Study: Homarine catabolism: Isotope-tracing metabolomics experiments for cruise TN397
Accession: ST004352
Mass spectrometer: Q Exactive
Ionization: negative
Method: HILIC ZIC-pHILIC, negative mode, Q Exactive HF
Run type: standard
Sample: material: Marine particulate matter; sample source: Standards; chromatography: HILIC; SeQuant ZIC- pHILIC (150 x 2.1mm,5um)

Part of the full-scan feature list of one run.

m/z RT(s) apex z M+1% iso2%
93.028 544 3.6e4 - - -
115.003 545 4.6e4 - - -
141.055 545 3.9e4 - - -
165.019 546 1.0e5 - - -
287.078 547 5.8e4 - - -
354.032 547 5.7e4 - - -
339.156 547 5.7e4 - - -
214.081 548 1.0e5 - - -
202.048 548 4.6e4 - - -
186.113 549 1.5e5 - - -
158.082 549 6.2e4 - - -
76.987 551 2.5e5 - - -
190.073 551 1.2e5 - - -
146.054 551 6.6e4 - - -
73.016 551 6.5e4 - - -
230.103 552 3.0e5 - - -
142.087 552 1.5e5 - - -
140.071 552 5.2e4 - - -
114.547 553 1.5e5 - - -
84.019 553 1.3e5 - - -
151.062 553 6.9e4 - - -
99.055 553 4.9e4 - - -
115.050 553 4.7e4 - - -
158.072 553 4.2e4 - - -
122.035 554 3.6e5 - - -
66.008 554 3.2e5 - - -
108.019 554 2.5e5 - - -
146.071 554 2.5e5 - - -
135.067 554 1.4e5 - - -
161.046 554 1.4e5 - - -
190.062 554 1.3e5 - - -
127.050 554 1.1e5 - - -
202.073 554 9.8e4 - - -
137.046 554 8.8e4 - - -
164.046 554 8.7e4 - - -
179.057 554 8.4e4 - - -
185.083 554 7.8e4 - - -
94.040 554 7.8e4 - - -
193.073 554 7.4e4 - - -
174.078 554 7.0e4 - - -
174.067 554 7.0e4 - - -
210.078 554 6.6e4 - - -
61.037 554 6.3e4 - - -
123.067 554 6.2e4 - - -
158.046 554 6.2e4 - - -
112.051 554 6.0e4 - - -
148.062 554 5.9e4 - - -
75.993 554 5.1e4 - - -
204.089 554 4.7e4 - - -
116.034 554 4.6e4 - - -
61.027 555 9.5e4 - - -
117.055 555 9.2e4 - - -
173.046 555 7.9e4 - - -
228.070 555 5.6e4 - - -
109.051 556 5.5e4 - - -
93.045 556 5.5e4 - - -
112.014 556 4.8e4 - - -
126.030 556 3.7e4 - - -
235.121 557 4.4e4 - - -
205.073 557 4.1e4 - - -
143.035 558 4.3e4 - - -
226.897 558 3.7e4 - - -
171.138 558 3.9e4 - - -
78.966 559 6.2e4 - - -
96.969 560 4.4e5 - - -
115.003 560 5.2e4 - - -
61.006 560 5.2e4 - - -
88.987 560 4.9e4 - - -
124.007 560 3.7e4 - - -
338.004 561 1.7e5 - - -
117.928 561 4.4e4 - - -
76.987 562 1.9e5 - - -
61.043 562 5.2e4 - - -
361.075 564 1.4e5 - - -
256.236 565 5.3e4 - - -
148.062 565 5.1e4 - - -
398.197 565 4.8e4 - - -
337.907 565 4.1e4 - - -
284.268 565 3.9e4 - - -
61.036 566 9.1e4 - - -
93.000 566 3.6e4 - - -
61.001 567 3.6e5 - - -
209.091 567 8.6e4 - - -
82.960 567 5.0e4 - - -
191.057 567 4.4e4 - - -
145.097 567 4.3e4 - - -
115.006 567 4.0e4 - - -
201.078 568 5.0e4 - - -
114.055 569 4.2e5 - - -
105.045 569 4.0e5 - - -
94.931 569 3.7e4 - - -
287.078 570 1.0e5 - - -
215.092 570 8.3e4 - - -
203.093 571 6.2e4 - - -
257.939 571 4.2e4 - - -
154.061 571 4.2e4 - - -
239.140 571 3.6e4 - - -
179.057 572 5.5e4 - - -
83.013 573 9.2e4 - - -
61.005 573 8.3e4 - - -
157.011 573 5.2e4 - - -
211.912 573 3.9e4 - - -
201.100 574 4.2e4 - - -
216.124 575 2.7e5 - - -
260.114 575 1.3e5 - - -
214.081 576 1.0e5 - - -
243.100 576 5.2e4 - - -
103.028 576 4.0e4 - - -
76.987 577 2.1e5 - - -
102.055 577 1.7e5 - - -
241.069 578 5.4e4 - - -
61.017 579 3.0e5 - - -
310.902 579 5.1e4 - - -
124.012 580 3.9e4 - - -
151.062 581 5.3e4 - - -
228.070 581 4.3e4 - - -
140.071 581 4.1e4 - - -
194.939 581 3.9e4 - - -
117.928 581 3.8e4 - - -
156.943 582 4.3e4 - - -
151.051 583 4.1e4 - - -
235.121 585 4.2e4 - - -
188.057 586 5.2e4 - - -
117.045 586 4.7e4 - - -
113.060 587 9.2e4 - - -
137.046 587 5.7e4 - - -
80.011 587 5.0e4 - - -
94.040 587 4.9e4 - - -
146.054 587 4.2e4 - - -
147.030 587 4.6e4 - - -
151.039 587 4.2e4 - - -
283.637 587 4.0e4 - - -
61.017 588 3.9e5 - - -
105.045 589 4.0e5 - - -
156.056 589 8.1e4 - - -
225.089 589 7.5e4 - - -
138.030 589 7.1e4 - - -
94.004 589 6.6e4 - - -
191.093 589 6.2e4 - - -
174.067 589 6.2e4 - - -
174.078 589 6.1e4 - - -
178.062 589 5.4e4 - - -
150.030 589 5.0e4 - - -
93.019 589 4.9e4 - - -
115.029 589 4.8e4 - - -
196.062 589 4.3e4 - - -
188.093 589 4.2e4 - - -
84.044 589 3.8e4 - - -
112.998 590 1.3e5 - - -
210.932 590 4.2e4 - - -
194.939 590 3.8e4 - - -
82.960 591 7.3e4 - - -
61.036 592 9.6e4 - - -
68.024 593 7.1e4 - - -
134.046 593 7.0e4 - - -
79.029 593 5.8e4 - - -
405.097 593 4.7e4 - - -
235.954 594 8.7e4 - - -
112.014 594 5.3e4 - - -
256.236 594 4.1e4 - - -
154.947 595 4.6e5 - - -
235.121 595 4.6e4 - - -
257.939 595 3.9e4 - - -
93.045 595 3.7e4 - - -
174.954 596 1.1e5 - - -
115.003 596 6.4e4 - - -
117.928 596 4.5e4 - - -
75.993 597 6.8e4 - - -
85.040 597 5.2e4 - - -
310.902 597 6.3e4 - - -
173.957 598 1.7e5 - - -
155.946 598 6.6e4 - - -
194.939 598 4.8e4 - - -
232.925 599 1.3e5 - - -
226.896 599 3.8e4 - - -
61.001 601 3.9e5 - - -
208.934 601 1.1e5 - - -
287.078 602 7.9e4 - - -
165.078 603 7.0e4 - - -
200.094 603 6.4e4 - - -
203.093 603 5.3e4 - - -
122.071 603 4.1e4 - - -
61.027 604 9.7e4 - - -
77.968 604 6.2e4 - - -
164.046 604 4.1e4 - - -
205.072 605 5.3e4 - - -
91.039 605 4.9e4 - - -
200.041 605 4.5e4 - - -
138.066 606 1.8e5 - - -
183.067 606 6.6e4 - - -
178.062 606 4.3e4 - - -
76.987 607 2.8e5 - - -
84.027 607 7.7e4 - - -
225.089 607 7.2e4 - - -
139.050 607 6.3e4 - - -
148.062 607 5.5e4 - - -
112.039 607 5.2e4 - - -
174.067 607 5.1e4 - - -
123.067 607 4.2e4 - - -
116.071 608 3.7e5 - - -
243.036 608 5.3e4 - - -
157.011 608 5.1e4 - - -
407.120 608 3.3e5 - - -
225.038 608 1.4e5 - - -
377.022 608 1.4e5 - - -
123.019 608 5.5e4 - - -
188.093 608 4.5e4 - - -
61.017 609 4.1e5 - - -
99.008 609 2.0e5 - - -
164.082 609 5.4e4 - - -
61.001 610 4.2e5 - - -
61.115 610 2.5e5 - - -
334.027 610 1.0e5 - - -
182.043 610 6.9e4 - - -
83.013 610 6.9e4 - - -
204.088 610 5.4e4 - - -
96.969 611 5.2e5 - - -
118.050 611 4.6e5 - - -
266.052 611 2.2e5 - - -
217.072 611 1.2e5 - - -
129.055 611 6.2e4 - - -
61.027 612 9.1e4 - - -
108.031 612 7.6e4 - - -
189.076 613 4.0e5 - - -
214.081 613 1.3e5 - - -
94.034 614 1.3e5 - - -
151.062 614 4.7e4 - - -
128.034 614 4.4e4 - - -
191.093 614 4.4e4 - - -
94.040 614 4.4e4 - - -
228.070 615 5.6e4 - - -
292.017 616 9.9e4 - - -
122.035 618 2.9e5 - - -
222.098 618 1.5e5 - - -
201.077 618 7.4e4 - - -
310.903 618 5.1e4 - - -
115.003 618 5.0e4 - - -
150.030 618 5.7e4 - - -
94.004 618 5.4e4 - - -
200.094 620 6.4e4 - - -
61.002 622 2.5e5 - - -
122.035 623 2.2e5 - - -
185.083 623 5.4e4 - - -
122.071 623 4.6e4 - - -
148.062 623 4.5e4 - - -
239.140 623 4.3e4 - - -
61.017 624 4.5e5 - - -
87.044 624 3.2e5 - - -
194.939 624 3.8e4 - - -
144.102 625 1.1e5 - - -
94.931 625 3.9e4 - - -
122.035 626 2.4e5 - - -
151.062 626 6.6e4 - - -
206.103 626 5.2e4 - - -
174.078 626 4.9e4 - - -
155.036 626 4.7e4 - - -
183.067 626 4.6e4 - - -
203.093 626 4.4e4 - - -
137.046 626 4.3e4 - - -
243.100 626 3.9e4 - - -
179.057 626 3.8e4 - - -
156.943 626 3.6e4 - - -
211.912 627 5.3e4 - - -
112.998 629 1.3e5 - - -
214.082 629 1.0e5 - - -
368.125 629 4.2e4 - - -
112.014 629 4.1e4 - - -
126.030 630 3.9e4 - - -
114.030 631 9.5e4 - - -
250.093 632 2.5e5 - - -
95.060 632 6.0e4 - - -
197.016 632 5.6e4 - - -
383.115 632 4.6e4 - - -
85.040 632 3.9e4 - - -
97.003 633 1.3e5 - - -
215.074 633 1.2e5 - - -
82.960 633 6.6e4 - - -
256.236 633 4.9e4 - - -
310.902 633 4.3e4 - - -
157.011 634 5.5e4 - - -
140.965 634 5.0e4 - - -
91.039 634 4.7e4 - - -
151.039 634 4.3e4 - - -
301.553 634 3.9e4 - - -
61.036 635 1.1e5 - - -
132.983 635 4.8e4 - - -
194.939 635 4.0e4 - - -
114.055 635 3.7e4 - - -
148.062 636 5.1e4 - - -
107.049 636 4.6e4 - - -
210.078 637 7.9e4 - - -
155.946 637 5.9e4 - - -
142.040 637 4.7e4 - - -
89.023 638 3.1e5 - - -
123.067 638 4.9e4 - - -
96.976 639 3.9e5 - - -
61.010 639 5.5e4 - - -
102.027 640 1.9e5 - - -
80.011 640 6.0e4 - - -
122.035 641 4.2e5 - - -
76.987 641 2.9e5 - - -
138.066 641 2.0e5 - - -
135.030 641 9.3e4 - - -
161.083 642 1.2e5 - - -
94.004 642 9.1e4 - - -
137.046 642 8.2e4 - - -
158.046 642 6.6e4 - - -
204.089 642 6.6e4 - - -
200.094 642 6.2e4 - - -
151.062 642 6.0e4 - - -
201.078 642 5.9e4 - - -
200.057 642 5.9e4 - - -
85.040 642 5.6e4 - - -
117.045 642 3.7e4 - - -
99.055 642 3.7e4 - - -
134.035 644 4.9e5 - - -
66.009 644 4.3e5 - - -
108.019 644 2.3e5 - - -
76.003 644 2.2e5 - - -
144.056 644 1.9e5 - - -
95.975 644 1.6e5 - - -
152.046 644 1.3e5 - - -
93.045 644 1.1e5 - - -
138.030 644 9.3e4 - - -
185.083 644 8.2e4 - - -
84.027 644 7.8e4 - - -
174.067 644 7.1e4 - - -
94.040 644 7.1e4 - - -
228.089 644 6.9e4 - - -
146.054 644 6.8e4 - - -
225.089 644 6.6e4 - - -
79.029 644 6.6e4 - - -
191.093 644 6.6e4 - - -
179.057 644 6.6e4 - - -
191.057 644 6.4e4 - - -
151.051 644 5.9e4 - - -
110.024 644 5.7e4 - - -
110.071 644 5.6e4 - - -
158.072 644 5.6e4 - - -
84.044 644 5.2e4 - - -
141.030 644 5.2e4 - - -
188.094 644 5.1e4 - - -
158.035 644 4.9e4 - - -
188.057 644 4.8e4 - - -
61.017 645 4.9e5 - - -
155.065 645 1.2e5 - - -
77.968 645 6.7e4 - - -
193.073 645 5.4e4 - - -
122.071 645 4.9e4 - - -
196.063 645 4.3e4 - - -
218.067 646 4.5e5 1 10 -
61.004 646 1.3e5 - - -
203.093 647 6.5e4 - - -
328.028 647 6.3e4 - - -
142.040 647 5.7e4 - - -
116.034 647 5.2e4 - - -
177.041 647 4.3e4 - - -
239.106 647 3.7e4 - - -
310.090 648 4.4e4 - - -
240.049 649 6.3e4 - - -
258.047 649 5.3e4 - - -
122.035 651 2.6e5 - - -
125.035 651 1.3e5 - - -
156.943 651 4.8e4 - - -
143.556 652 1.9e5 - - -
146.054 652 4.9e4 - - -
115.050 653 5.2e4 - - -
208.934 655 9.4e4 - - -
310.103 655 5.1e4 - - -
140.965 655 4.0e4 - - -
61.027 656 1.0e5 - - -
61.004 656 7.4e4 - - -
174.961 656 3.8e4 - - -
201.040 657 3.7e4 - - -
115.003 658 2.3e5 - - -
185.045 658 4.7e4 - - -
143.070 659 1.2e5 - - -
137.046 660 3.6e4 - - -
113.035 660 1.7e5 - - -
305.012 661 6.7e4 - - -
210.931 662 3.9e4 - - -
141.055 663 4.7e4 - - -
116.034 663 4.0e4 - - -
228.070 664 5.3e4 - - -
88.039 665 1.7e5 - - -
132.019 665 4.4e4 - - -
137.023 666 2.0e5 - - -
61.001 667 3.8e5 - - -
347.011 667 1.4e5 - - -
111.044 667 1.2e5 - - -
155.034 667 9.1e4 - - -
61.017 668 3.3e5 - - -
214.080 668 1.0e5 - - -
191.057 668 4.4e4 - - -
225.089 669 6.3e4 - - -
319.028 669 5.6e4 - - -
61.969 669 5.3e4 - - -
239.106 669 4.4e4 - - -
127.050 670 1.2e5 - - -
156.056 670 6.1e4 - - -
